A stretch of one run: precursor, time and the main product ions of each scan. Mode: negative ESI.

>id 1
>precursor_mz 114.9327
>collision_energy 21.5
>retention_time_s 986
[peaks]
#1 68.9942|18
#2 97.9299|11
#3 99.9244|69
#4 114.9328|100

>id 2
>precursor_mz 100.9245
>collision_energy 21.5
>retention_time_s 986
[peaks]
#1 99.9244|33
#2 100.9246|32
#3 100.9322|100
#4 100.9666|1

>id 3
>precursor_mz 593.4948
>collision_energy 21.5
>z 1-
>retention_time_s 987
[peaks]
#1 65.9451|5
#2 76.9443|2
#3 153.1510|2
#4 224.9062|2
#5 264.0343|2
#6 556.1315|2
#7 593.4943|100

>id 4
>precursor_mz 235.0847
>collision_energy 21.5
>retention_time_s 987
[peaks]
#1 70.8848|61
#2 70.8889|36
#3 89.9246|14
#4 90.9321|38
#5 102.9320|32
#6 103.9190|15
#7 106.9269|21
#8 128.9845|24
#9 145.0156|100
#10 146.9590|43
#11 173.0111|24
#12 174.0084|16
#13 178.0399|23
#14 202.9398|33

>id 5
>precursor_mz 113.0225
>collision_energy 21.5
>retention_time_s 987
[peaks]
#1 68.9943|100

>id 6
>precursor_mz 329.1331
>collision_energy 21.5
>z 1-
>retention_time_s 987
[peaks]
#1 68.9121|16
#2 68.9162|100
#3 100.9989|4
#4 115.9774|4
#5 163.0325|91
#6 178.1395|4

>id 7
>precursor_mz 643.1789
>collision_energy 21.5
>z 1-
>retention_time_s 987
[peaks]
#1 100.9320|16
#2 115.9195|56
#3 158.9746|100
#4 201.7839|5
#5 411.9341|7
#6 621.6566|5

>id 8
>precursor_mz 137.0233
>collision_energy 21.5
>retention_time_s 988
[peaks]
#1 51.0133|5
#2 65.0787|7
#3 93.0332|100
#4 108.0201|20
#5 137.0233|83

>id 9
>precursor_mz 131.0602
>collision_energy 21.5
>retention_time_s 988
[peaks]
#1 85.0645|4
#2 87.0437|14
#3 99.9243|11
#4 107.8785|2
#5 113.9249|38
#6 131.0603|100

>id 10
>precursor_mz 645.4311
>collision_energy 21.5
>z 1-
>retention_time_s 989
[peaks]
#1 75.0307|12
#2 83.9183|14
#3 115.9192|27
#4 158.9743|27
#5 159.9748|30
#6 160.9776|13
#7 163.0317|22
#8 381.0349|17
#9 444.6882|15
#10 599.4247|100

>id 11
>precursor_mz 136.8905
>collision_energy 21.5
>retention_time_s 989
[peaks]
#1 50.9625|2
#2 84.9972|3
#3 93.0331|34
#4 95.1282|2
#5 108.0201|4
#6 116.9716|3
#7 124.9546|3
#8 136.8906|100

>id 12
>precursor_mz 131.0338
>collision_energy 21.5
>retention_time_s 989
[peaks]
#1 85.0646|7
#2 87.0438|20
#3 98.9378|6
#4 99.9242|29
#5 113.9249|100
#6 131.0341|12

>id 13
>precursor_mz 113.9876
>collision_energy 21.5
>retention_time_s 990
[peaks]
#1 68.9942|100
#2 69.9976|87
#3 97.9298|34
#4 113.9877|14

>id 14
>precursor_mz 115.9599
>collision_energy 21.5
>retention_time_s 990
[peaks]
#1 99.9243|100
#2 115.9614|5

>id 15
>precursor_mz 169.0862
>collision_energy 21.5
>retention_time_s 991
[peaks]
#1 74.0920|8
#2 97.0647|10
#3 125.0594|20
#4 125.0960|100
#5 169.0855|60

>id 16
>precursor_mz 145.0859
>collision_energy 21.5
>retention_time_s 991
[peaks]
#1 99.9241|4
#2 100.9322|63
#3 101.9323|6
#4 115.9194|100
#5 116.9194|11

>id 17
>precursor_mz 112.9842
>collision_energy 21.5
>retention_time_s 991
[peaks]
#1 68.9942|100
#2 112.9843|10

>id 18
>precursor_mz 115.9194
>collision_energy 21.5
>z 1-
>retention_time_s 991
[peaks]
#1 99.9243|12
#2 115.9194|100

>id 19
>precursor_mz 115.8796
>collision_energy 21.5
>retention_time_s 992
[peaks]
#1 99.9243|100

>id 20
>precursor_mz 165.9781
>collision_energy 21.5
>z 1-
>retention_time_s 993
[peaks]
#1 57.9745|1
#2 134.0059|1
#3 165.9781|100

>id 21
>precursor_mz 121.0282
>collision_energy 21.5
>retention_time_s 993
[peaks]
#1 94.0288|4
#2 121.0281|100

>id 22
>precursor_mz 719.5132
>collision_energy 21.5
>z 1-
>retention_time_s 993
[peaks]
#1 71.0993|6
#2 76.0719|2
#3 79.9481|5
#4 132.9049|2
#5 255.2323|2
#6 283.2629|3
#7 338.6853|2
#8 411.1574|2
#9 692.5332|2
#10 719.5140|100

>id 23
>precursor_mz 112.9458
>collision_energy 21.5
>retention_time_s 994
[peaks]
#1 68.9942|100

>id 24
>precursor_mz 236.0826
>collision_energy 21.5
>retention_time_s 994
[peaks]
#1 80.0241|8
#2 87.9236|10
#3 91.9301|29
#4 103.9189|31
#5 174.0087|35
#6 176.0248|74
#7 178.0398|100
#8 193.1355|10
#9 194.0353|10
#10 204.9402|11
#11 236.0825|22

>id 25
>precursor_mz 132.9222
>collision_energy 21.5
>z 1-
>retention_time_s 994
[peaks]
#1 100.9322|10
#2 115.9194|100
#3 116.9195|5
#4 132.9222|20

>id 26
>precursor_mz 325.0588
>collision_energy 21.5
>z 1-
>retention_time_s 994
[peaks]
#1 161.0172|1
#2 162.0246|30
#3 163.0325|15
#4 325.0588|100

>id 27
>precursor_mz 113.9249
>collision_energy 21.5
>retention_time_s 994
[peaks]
#1 68.9942|30
#2 69.9976|27
#3 71.0421|4
#4 97.9299|11
#5 113.9249|100

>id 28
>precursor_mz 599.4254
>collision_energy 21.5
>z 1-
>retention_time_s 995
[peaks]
#1 147.0553|4
#2 162.0248|6
#3 163.0325|43
#4 245.0751|23
#5 273.0717|1
#6 571.4315|12
#7 581.4156|8
#8 599.4252|100

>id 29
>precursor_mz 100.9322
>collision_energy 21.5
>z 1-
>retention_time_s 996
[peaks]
#1 69.9658|3
#2 100.9321|100

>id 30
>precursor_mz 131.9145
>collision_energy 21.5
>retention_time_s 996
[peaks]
#1 99.9243|6
#2 100.9322|7
#3 115.9193|100

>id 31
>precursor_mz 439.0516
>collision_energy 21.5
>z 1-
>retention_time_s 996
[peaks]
#1 56.0549|3
#2 59.0119|4
#3 66.0051|4
#4 68.9943|7
#5 112.9842|77
#6 162.0248|4
#7 209.9155|4
#8 271.7123|4
#9 325.0588|100
#10 381.8328|4

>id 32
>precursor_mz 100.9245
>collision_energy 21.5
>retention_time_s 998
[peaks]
#1 99.9243|27
#2 100.8994|1
#3 100.9246|24
#4 100.9321|100
#5 100.9672|1

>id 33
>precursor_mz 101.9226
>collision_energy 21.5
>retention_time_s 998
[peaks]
#1 99.9244|100
#2 101.9227|91

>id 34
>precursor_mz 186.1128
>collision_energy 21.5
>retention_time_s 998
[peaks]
#1 112.9840|5
#2 125.0958|52
#3 141.9032|6
#4 142.8973|25
#5 143.0687|4
#6 158.8921|31
#7 186.1128|100

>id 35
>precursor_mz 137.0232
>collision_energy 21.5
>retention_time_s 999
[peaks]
#1 70.8851|35
#2 70.8881|13
#3 93.0330|95
#4 108.0204|7
#5 137.0233|100

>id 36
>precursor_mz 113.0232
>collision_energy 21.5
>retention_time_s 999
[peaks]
#1 68.9165|3
#2 68.9942|100

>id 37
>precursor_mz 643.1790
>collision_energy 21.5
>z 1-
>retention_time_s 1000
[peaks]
#1 52.9733|3
#2 100.9322|19
#3 115.9195|56
#4 158.9745|100
#5 163.0317|4
#6 373.1654|4
#7 514.3132|3

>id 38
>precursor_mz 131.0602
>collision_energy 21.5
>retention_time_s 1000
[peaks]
#1 85.0646|4
#2 87.0436|14
#3 98.9377|7
#4 99.9243|19
#5 113.9249|76
#6 121.8803|2
#7 131.0603|100

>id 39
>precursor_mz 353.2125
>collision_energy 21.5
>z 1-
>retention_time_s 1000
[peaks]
#1 57.0813|2
#2 106.9592|2
#3 131.1455|2
#4 353.2122|100

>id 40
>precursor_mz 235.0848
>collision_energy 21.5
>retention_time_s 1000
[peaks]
#1 55.9931|14
#2 89.9243|14
#3 90.9320|43
#4 91.9297|12
#5 100.9530|13
#6 102.9318|30
#7 106.9268|33
#8 128.9840|37
#9 145.0157|100
#10 146.9584|56
#11 173.0105|16
#12 183.9518|12
#13 186.8654|11
#14 192.1858|13
#15 202.9396|22
#16 211.0683|12

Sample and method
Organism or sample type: Solanum lycopersicum
Mass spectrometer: Thermo Q Exactive Plus Orbitrap
Preparation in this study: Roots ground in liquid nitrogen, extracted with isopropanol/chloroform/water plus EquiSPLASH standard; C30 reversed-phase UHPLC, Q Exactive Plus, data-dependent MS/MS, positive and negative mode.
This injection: material: roots; method: C30 reversed phase, negative mode; extract: isopropanol/chloroform/methanol lipid extraction; strain: Moneymaker; treatment: control (no waterlogging)
Data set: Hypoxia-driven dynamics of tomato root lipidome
